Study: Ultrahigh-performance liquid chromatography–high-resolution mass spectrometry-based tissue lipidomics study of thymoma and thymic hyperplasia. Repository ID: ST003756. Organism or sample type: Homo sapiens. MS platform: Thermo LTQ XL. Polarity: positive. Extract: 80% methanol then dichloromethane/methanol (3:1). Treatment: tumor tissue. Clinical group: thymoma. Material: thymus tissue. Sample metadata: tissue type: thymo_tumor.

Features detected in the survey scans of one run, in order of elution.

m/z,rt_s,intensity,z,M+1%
810.581,318,2.0e4,-,-
200.145,318,1.6e4,-,-
819.571,318,1.4e4,-,-
781.534,318,1.2e4,-,-
383.400,318,1.2e4,-,-
584.561,319,3.7e4,-,-
806.649,319,2.1e4,1,52
711.541,319,1.7e4,1,36
802.535,319,1.3e4,-,-
766.538,319,1.1e4,1,62
806.695,319,1.1e4,-,-
808.555,320,1.2e4,-,-
806.455,320,1.1e4,-,-
785.589,321,3.0e4,-,-
818.568,321,2.7e4,-,-
722.590,322,2.7e4,1,21
460.451,322,2.0e4,1,35
114.091,322,1.1e4,-,-
692.523,323,1.1e5,1,33
814.573,323,3.5e4,1,55
125.107,323,2.0e4,-,-
738.543,323,1.4e4,1,42
757.582,324,1.6e4,1,59
782.526,324,1.6e4,-,-
689.525,324,1.6e4,-,-
780.600,324,1.6e4,-,-
756.614,324,1.4e4,1,37
791.578,324,1.1e4,-,-
721.586,325,8.0e4,-,-
689.582,325,4.1e4,1,44
689.538,325,4.1e4,1,36
756.600,325,2.2e4,1,27
757.533,325,1.5e4,-,-
690.595,325,1.2e4,-,-
689.509,325,1.1e4,-,-
756.586,327,3.0e4,-,-
783.534,327,2.3e4,-,-
689.603,327,1.5e4,-,-
446.435,327,1.2e4,-,-
757.522,327,1.1e4,-,-
689.613,327,1.1e4,-,-
436.342,327,3.5e4,1,23
198.279,327,2.3e4,-,-
200.144,327,1.8e4,-,-
783.624,327,1.7e4,-,-
790.573,327,1.4e4,-,-
429.341,327,1.1e4,-,-
195.645,328,1.5e4,-,-
782.500,329,2.3e4,1,42
785.578,330,1.1e5,1,11
810.599,330,2.6e4,1,54
238.144,330,2.0e4,-,-
122.096,330,1.6e4,-,-
116.143,331,3.9e4,-,-
883.603,331,3.5e4,1,24
130.159,331,2.0e4,-,-
113.107,332,4.7e4,-,-
816.589,332,4.3e4,-,-
782.651,332,1.9e4,1,41
782.618,333,3.1e4,-,-
747.601,333,1.8e4,1,42
410.436,334,5.3e4,1,21
882.599,334,4.7e4,-,-
782.641,334,1.9e4,-,-
273.254,334,1.4e4,-,-
100.288,334,1.1e4,-,-
715.575,335,6.6e4,-,-
817.592,335,2.1e4,1,30
782.523,335,1.9e4,-,-
429.418,335,1.1e4,-,-
652.448,336,3.7e4,1,44
853.562,336,3.5e4,-,-
115.123,336,2.8e4,-,-
182.165,336,1.3e4,-,-
718.539,337,1.2e5,1,31
788.542,337,2.2e4,1,49
928.589,337,2.1e4,1,68
738.506,337,2.0e4,-,-
198.274,337,1.9e4,-,-
840.573,337,1.5e4,-,-
782.490,337,1.2e4,-,-
716.578,338,2.8e4,-,-
200.145,338,1.5e4,-,-
624.417,339,3.4e4,1,50
814.556,339,1.2e4,-,-
538.162,339,3.3e4,-,-
427.389,339,1.6e4,-,-
741.562,339,1.1e4,-,-
174.160,340,9.1e4,-,-
104.107,340,3.3e4,-,-
111.091,341,5.6e4,-,-
457.436,341,2.3e4,-,-
784.511,341,1.8e4,1,57
139.123,342,1.8e4,-,-
783.541,342,1.1e4,-,-
852.559,343,8.8e4,-,-
184.170,343,1.5e4,-,-
539.161,343,1.1e4,-,-
566.550,343,1.1e4,-,-
631.496,344,9.5e4,1,27
810.526,344,3.7e4,1,62
822.599,344,3.1e4,1,51
603.465,344,2.3e4,1,32
586.438,345,6.8e4,1,33
756.526,346,2.0e4,1,35
809.608,346,1.3e4,-,-
740.558,347,2.4e4,-,-
200.138,347,1.4e4,-,-
549.412,348,1.3e4,-,-
756.593,348,1.1e4,-,-
565.386,349,1.1e4,-,-
806.669,350,3.2e4,-,-
806.790,350,1.2e4,-,-
806.523,351,4.2e4,-,-
806.429,351,1.9e4,3,84
422.761,351,1.4e4,-,-
836.542,351,1.3e4,1,72
806.822,351,1.1e4,-,-
828.550,352,7.1e4,-,-
806.658,352,4.5e4,1,50
806.492,352,4.4e4,1,50
806.480,352,3.7e4,1,40
806.461,352,2.5e4,1,70
811.591,352,1.9e4,-,-
745.579,352,1.6e4,-,-
714.506,352,1.2e4,-,-
807.712,352,1.1e4,-,-
806.868,352,1.0e4,-,-
773.532,352,6.2e4,-,-
808.549,352,3.5e4,1,27
200.141,352,2.5e4,-,-
429.338,352,1.6e4,-,-
201.896,352,1.5e4,-,-
782.550,352,1.5e4,-,-
806.277,352,1.2e4,2,117
766.538,352,1.1e4,-,-
807.612,353,8.6e4,1,47
760.513,353,3.7e4,1,38
201.645,353,3.4e4,2,25
844.523,353,2.5e4,-,-
829.553,354,3.9e4,-,-
198.277,354,3.1e4,-,-
922.536,354,1.5e4,1,64
338.330,354,1.2e4,-,-
806.247,354,1.1e4,2,119
848.614,355,2.7e4,1,56
807.500,355,2.6e4,1,55
806.903,355,1.4e4,2,79
806.849,355,1.2e4,-,-
1041.703,355,1.0e4,-,-
771.574,356,8.0e4,-,-
806.505,356,6.3e4,1,38
806.630,356,6.3e4,-,-
369.352,356,5.7e4,1,25
691.575,356,4.0e4,1,43
1024.676,356,3.6e4,1,78
810.572,356,1.7e4,-,-
807.667,356,1.3e4,-,-
790.538,357,3.0e4,-,-
746.512,357,2.9e4,-,-
832.615,357,2.9e4,1,62
842.588,357,1.6e4,-,-
806.366,357,1.5e4,3,194
806.327,357,1.4e4,-,-
890.520,357,1.2e4,-,-
832.510,357,1.1e4,-,-
805.572,357,1.1e4,2,55
806.614,359,1.1e5,-,-
806.524,359,7.4e4,1,47
808.621,359,2.5e4,-,-
772.576,359,2.3e4,-,-
806.420,359,2.1e4,-,-
820.582,359,1.3e4,-,-
807.736,359,1.3e4,-,-
808.665,359,1.1e4,-,-
786.529,360,2.6e4,-,-
200.142,360,2.5e4,-,-
807.628,360,2.4e4,-,-
854.565,360,1.9e4,-,-
747.515,360,1.5e4,-,-
555.545,361,1.1e4,-,-
904.590,361,5.5e4,1,34
492.475,361,1.6e4,-,-
767.687,361,1.3e4,1,63
845.527,361,1.2e4,-,-
809.570,362,4.8e4,-,-
855.569,362,1.2e4,-,-
750.563,363,4.5e4,1,43
704.669,363,2.6e4,-,-
704.515,364,4.6e4,-,-
890.573,364,2.3e4,1,53
742.532,364,2.1e4,-,-
371.264,364,2.0e4,2,59
703.819,364,1.8e4,-,-
429.330,364,1.5e4,-,-
707.556,365,3.4e4,-,-
703.378,365,3.2e4,-,-
787.527,365,2.0e4,-,-
1074.330,365,1.1e4,-,-
704.627,366,5.9e4,1,29
703.703,366,5.7e4,1,40
703.450,366,4.8e4,1,42
704.391,366,2.6e4,1,48
1066.852,366,1.9e4,-,-
704.400,366,1.8e4,3,89
703.920,366,1.8e4,-,-
704.011,366,1.5e4,3,100
703.870,366,1.3e4,-,-
704.134,366,1.2e4,-,-
685.566,367,3.3e4,-,-
704.383,367,3.0e4,1,42
703.326,367,2.6e4,2,99
703.314,367,2.6e4,2,105
703.338,367,2.0e4,2,129
728.518,367,1.5e4,-,-
703.231,367,1.5e4,-,-
704.157,367,1.3e4,-,-
773.553,367,1.3e4,-,-
707.600,367,1.2e4,-,-
703.674,368,9.2e4,1,35
703.645,368,9.0e4,-,-
703.489,368,8.3e4,1,44
703.477,368,6.4e4,1,57
715.551,368,4.5e4,2,96
722.546,368,4.0e4,1,53
176.022,368,3.4e4,-,-
703.849,368,3.1e4,2,47
703.989,368,2.1e4,3,64
703.161,368,1.6e4,-,-
703.278,368,1.6e4,-,-
704.301,368,1.5e4,-,-
704.823,368,1.4e4,2,69
703.125,368,1.4e4,-,-
704.848,368,1.3e4,-,-
766.574,369,7.6e4,-,-
156.241,369,6.0e4,-,-
156.352,369,4.0e4,-,-
703.808,369,3.7e4,2,46
703.344,369,3.0e4,3,204
1066.833,369,2.3e4,2,105
703.940,369,2.1e4,3,77
703.902,369,2.0e4,2,64
703.979,369,1.9e4,3,90
704.206,369,1.5e4,-,-
703.252,369,1.4e4,-,-
1066.354,369,1.3e4,-,-
704.028,369,1.3e4,3,102
703.208,369,1.2e4,-,-
704.068,369,1.2e4,3,108
705.102,369,1.1e4,-,-
704.252,369,1.1e4,-,-
768.578,369,1.1e4,-,-
175.896,370,6.1e4,-,-
708.557,370,2.8e4,-,-
176.147,370,2.5e4,-,-
752.558,370,2.3e4,-,-
703.290,370,2.0e4,-,-
704.001,370,2.0e4,3,78
704.292,370,1.8e4,1,41
702.576,370,1.6e4,-,-
800.570,370,1.6e4,-,-
686.567,370,1.4e4,-,-
703.172,370,1.3e4,-,-
884.615,370,1.3e4,1,71
703.822,370,2.0e4,2,68
704.462,370,1.9e4,1,56
704.432,370,1.7e4,-,-
704.050,370,1.4e4,-,-
715.058,370,1.4e4,-,-
698.191,370,1.3e4,-,-
703.192,370,1.2e4,-,-
776.579,371,8.9e4,1,35
703.467,371,6.0e4,1,48
703.709,371,5.2e4,1,44
703.438,371,4.4e4,3,81
767.577,371,3.6e4,-,-
723.048,371,3.2e4,2,66
704.469,371,3.0e4,1,36
704.440,371,2.9e4,1,41
704.455,371,2.9e4,-,-
704.488,371,2.7e4,-,-
703.859,371,2.1e4,2,58
704.420,371,2.1e4,3,75
705.749,371,1.9e4,1,51
704.195,371,1.2e4,-,-
703.834,372,2.3e4,3,66
817.591,372,2.0e4,-,-
703.890,372,1.9e4,1,56
703.878,372,1.8e4,-,-
703.268,372,1.8e4,-,-
703.259,372,1.6e4,1,59
703.460,373,4.8e4,3,72
703.411,373,3.8e4,2,48
705.550,373,3.1e4,-,-
703.799,373,2.8e4,-,-
704.687,373,2.4e4,-,-
704.356,373,1.6e4,3,169
703.242,373,1.6e4,1,70
705.778,373,1.4e4,-,-
771.587,373,1.1e4,-,-
703.651,374,7.6e4,1,43
703.355,374,2.8e4,3,178
750.534,374,1.9e4,-,-
706.513,374,1.8e4,-,-
704.183,374,1.3e4,-,-
753.561,374,1.2e4,-,-
704.105,374,1.2e4,-,-
176.397,374,1.1e4,-,-
703.499,375,7.0e4,1,52
704.525,375,5.0e4,-,-
862.623,375,4.7e4,1,54
705.603,375,3.4e4,-,-
707.583,375,3.3e4,-,-
704.650,375,3.2e4,-,-
834.616,375,3.1e4,-,-
138.055,375,2.1e4,-,-
703.219,375,1.8e4,1,58
704.217,375,1.6e4,-,-
703.961,375,1.3e4,-,-
709.028,375,1.3e4,-,-
214.090,375,1.2e4,-,-
703.661,376,8.3e4,1,39
704.495,376,3.6e4,-,-
703.759,376,3.1e4,-,-
703.392,376,2.8e4,-,-
703.302,376,2.2e4,-,-
703.929,376,1.6e4,-,-
703.970,376,1.5e4,-,-
704.064,376,1.4e4,3,151
424.451,377,1.9e4,-,-
1106.840,377,1.6e4,-,-
754.564,377,1.3e4,-,-
623.473,377,1.2e4,-,-
798.541,377,1.2e4,-,-
732.584,378,4.6e4,1,34
784.546,378,3.9e4,-,-
755.052,378,2.7e4,-,-
782.850,378,2.0e4,-,-
703.878,378,1.5e4,-,-
185.377,378,3.4e4,-,-
783.415,378,2.1e4,3,118
782.200,378,2.0e4,-,-
185.512,378,1.4e4,-,-
732.603,378,1.3e4,-,-
783.526,379,6.7e4,-,-
782.452,379,6.6e4,1,36
703.507,379,4.8e4,-,-
782.404,379,4.5e4,3,90
783.471,379,3.7e4,-,-
782.253,379,3.3e4,-,-
782.349,379,3.2e4,2,83
783.680,379,3.1e4,-,-
782.875,379,2.5e4,-,-
782.892,379,2.4e4,-,-
783.801,379,2.3e4,-,-
703.836,379,1.8e4,-,-
821.525,379,1.6e4,-,-
165.018,379,1.5e4,-,-
732.489,379,1.4e4,-,-
241.494,379,1.3e4,-,-
784.835,379,1.1e4,-,-
754.066,379,1.1e4,-,-
804.549,380,6.8e4,1,58
200.140,380,4.2e4,-,-
195.770,380,2.2e4,-,-
782.885,380,2.0e4,-,-
783.856,380,1.8e4,1,71
791.556,380,1.7e4,-,-
185.492,380,1.7e4,-,-
784.717,380,1.5e4,-,-
703.324,380,1.4e4,-,-
782.928,380,1.4e4,-,-
783.736,380,1.3e4,-,-
776.255,380,1.3e4,-,-
788.968,380,1.2e4,-,-
756.056,380,1.2e4,-,-
793.562,380,1.1e4,-,-
864.630,380,1.0e4,-,-
195.645,381,6.9e4,2,20
784.602,381,5.1e4,-,-
195.896,381,3.2e4,-,-
721.585,381,3.2e4,1,58
782.280,381,2.8e4,2,95
429.321,381,2.8e4,-,-
965.967,381,2.4e4,-,-
783.728,381,2.4e4,-,-
783.447,381,2.2e4,3,73
173.906,381,1.9e4,-,-
782.213,381,1.9e4,-,-
173.795,381,1.9e4,-,-
782.137,381,1.7e4,1,79
315.421,381,1.6e4,-,-
618.222,381,1.6e4,-,-
819.607,381,1.5e4,-,-
198.359,381,1.4e4,-,-
241.498,381,1.4e4,-,-
200.142,382,3.7e4,-,-
783.461,382,2.8e4,-,-
782.307,382,2.7e4,2,93
784.644,382,2.6e4,-,-
